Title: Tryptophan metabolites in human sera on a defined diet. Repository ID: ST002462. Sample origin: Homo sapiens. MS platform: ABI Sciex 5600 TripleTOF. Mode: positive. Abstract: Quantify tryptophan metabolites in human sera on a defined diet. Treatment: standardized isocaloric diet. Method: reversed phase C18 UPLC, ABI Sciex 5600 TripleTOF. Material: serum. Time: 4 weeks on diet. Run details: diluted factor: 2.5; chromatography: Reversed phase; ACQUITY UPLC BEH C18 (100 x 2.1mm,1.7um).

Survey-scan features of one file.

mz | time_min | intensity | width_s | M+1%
215.997 | 1.08 | 3.1e2 | 9 | -
215.165 | 1.08 | 2.5e2 | 9 | -
68.016 | 1.11 | 8.6e2 | 9 | -
96.969 | 1.11 | 8.2e2 | 9 | -
155.060 | 1.11 | 7.7e2 | 18 | -
85.035 | 1.11 | 4.8e2 | 14 | -
127.052 | 1.11 | 4.2e2 | 14 | -
112.965 | 1.11 | 3.8e2 | 14 | -
341.141 | 1.11 | 3.4e2 | 16 | -
89.947 | 1.11 | 2.4e2 | 14 | -
159.135 | 1.11 | 2.4e2 | 7 | -
99.052 | 1.11 | 2.4e2 | 16 | -
279.130 | 1.11 | 1.5e2 | 9 | -
134.040 | 1.11 | 1.1e2 | 14 | -
102.064 | 1.15 | 7.1e2 | 12 | -
56.053 | 1.15 | 5.5e2 | 16 | -
219.122 | 1.15 | 3.8e2 | 18 | -
115.061 | 1.15 | 2.8e2 | 14 | -
88.047 | 1.15 | 6.9e1 | 14 | -
65.998 | 1.19 | 4.2e2 | 7 | -
62.022 | 1.19 | 3.2e2 | 7 | -
158.062 | 1.19 | 2.6e2 | 12 | -
91.062 | 1.23 | 9.5e2 | 9 | -
95.057 | 1.23 | 5.5e2 | 14 | -
113.044 | 1.23 | 5.4e2 | 11 | -
225.283 | 1.23 | 4.1e2 | 18 | -
310.152 | 1.23 | 4.1e2 | 7 | -
122.108 | 1.23 | 2.8e2 | 18 | -
144.079 | 1.23 | 2.7e2 | 11 | -
313.186 | 1.23 | 2.6e2 | 21 | -
220.139 | 1.23 | 1.9e2 | 14 | -
193.143 | 1.23 | 1.8e2 | 14 | -
212.066 | 1.23 | 1.5e2 | 16 | -
121.112 | 1.23 | 1.2e2 | 14 | -
148.055 | 1.27 | 1.0e2 | 18 | -
179.126 | 1.27 | 1.0e2 | 28 | -
129.031 | 1.31 | 2.3e2 | 9 | -
215.041 | 1.34 | 3.7e2 | 9 | -
96.052 | 1.38 | 1.5e2 | 30 | -
131.703 | 1.38 | 1.0e2 | 9 | -
154.101 | 1.42 | 2.5e2 | 21 | -
258.996 | 1.42 | 2.5e2 | 7 | -
146.094 | 1.42 | 2.4e2 | 30 | -
306.120 | 1.42 | 1.6e2 | 7 | -
129.066 | 1.42 | 1.2e2 | 25 | -
213.149 | 1.42 | 1.2e2 | 16 | -
169.213 | 1.42 | 1.2e2 | 16 | -
160.113 | 1.42 | 1.1e2 | 16 | -
216.080 | 1.42 | 1.0e2 | 14 | -
85.838 | 1.42 | 9.8e1 | 14 | -
235.125 | 1.42 | 9.8e1 | 25 | -
413.070 | 1.42 | 9.4e1 | 9 | -
253.212 | 1.42 | 8.3e1 | 25 | -
85.107 | 1.42 | 8.2e1 | 16 | -
127.087 | 1.42 | 7.8e1 | 32 | -
279.191 | 1.46 | 7.4e1 | 25 | -
183.099 | 1.46 | 7.3e1 | 18 | -
177.074 | 1.46 | 6.9e1 | 25 | -
225.284 | 1.50 | 8.9e2 | 9 | -
271.297 | 1.50 | 5.6e2 | 7 | -
140.107 | 1.50 | 5.3e2 | 39 | -
152.073 | 1.50 | 4.3e2 | 14 | -
127.051 | 1.50 | 3.2e2 | 51 | -
220.207 | 1.50 | 2.7e2 | 9 | -
126.067 | 1.50 | 2.6e2 | 9 | -
114.067 | 1.50 | 2.5e2 | 12 | -
116.081 | 1.50 | 2.5e2 | 21 | -
131.131 | 1.50 | 1.9e2 | 12 | -
158.097 | 1.50 | 1.9e2 | 21 | -
184.155 | 1.50 | 1.8e2 | 11 | -
142.101 | 1.50 | 1.8e2 | 14 | -
153.144 | 1.50 | 1.7e2 | 16 | -
371.367 | 1.50 | 1.6e2 | 16 | -
184.118 | 1.50 | 1.6e2 | 9 | -
188.149 | 1.50 | 1.5e2 | 7 | -
109.075 | 1.50 | 1.4e2 | 14 | -
95.093 | 1.50 | 1.4e2 | 48 | -
125.108 | 1.50 | 1.2e2 | 28 | -
263.944 | 1.50 | 1.2e2 | 23 | -
113.118 | 1.50 | 1.0e2 | 16 | -
192.124 | 1.50 | 1.0e2 | 11 | -
119.100 | 1.50 | 9.9e1 | 30 | -
170.101 | 1.50 | 8.7e1 | 21 | -
169.118 | 1.50 | 8.7e1 | 14 | -
236.201 | 1.50 | 8.4e1 | 14 | -
157.081 | 1.50 | 8.4e1 | 14 | -
109.912 | 1.50 | 7.6e1 | 11 | -
216.112 | 1.50 | 7.1e1 | 11 | -
84.051 | 1.54 | 5.3e2 | 11 | -
181.072 | 1.54 | 2.2e2 | 14 | -
102.100 | 1.54 | 1.2e2 | 46 | -
98.069 | 1.54 | 1.1e2 | 30 | -
294.191 | 1.57 | 9.9e2 | 23 | -
269.121 | 1.57 | 7.5e2 | 18 | -
352.356 | 1.57 | 5.8e2 | 11 | -
391.334 | 1.57 | 5.1e2 | 9 | -
201.979 | 1.57 | 4.5e2 | 11 | -
465.508 | 1.57 | 4.3e2 | 16 | -
241.280 | 1.57 | 4.1e2 | 18 | -
215.041 | 1.57 | 4.0e2 | 16 | -
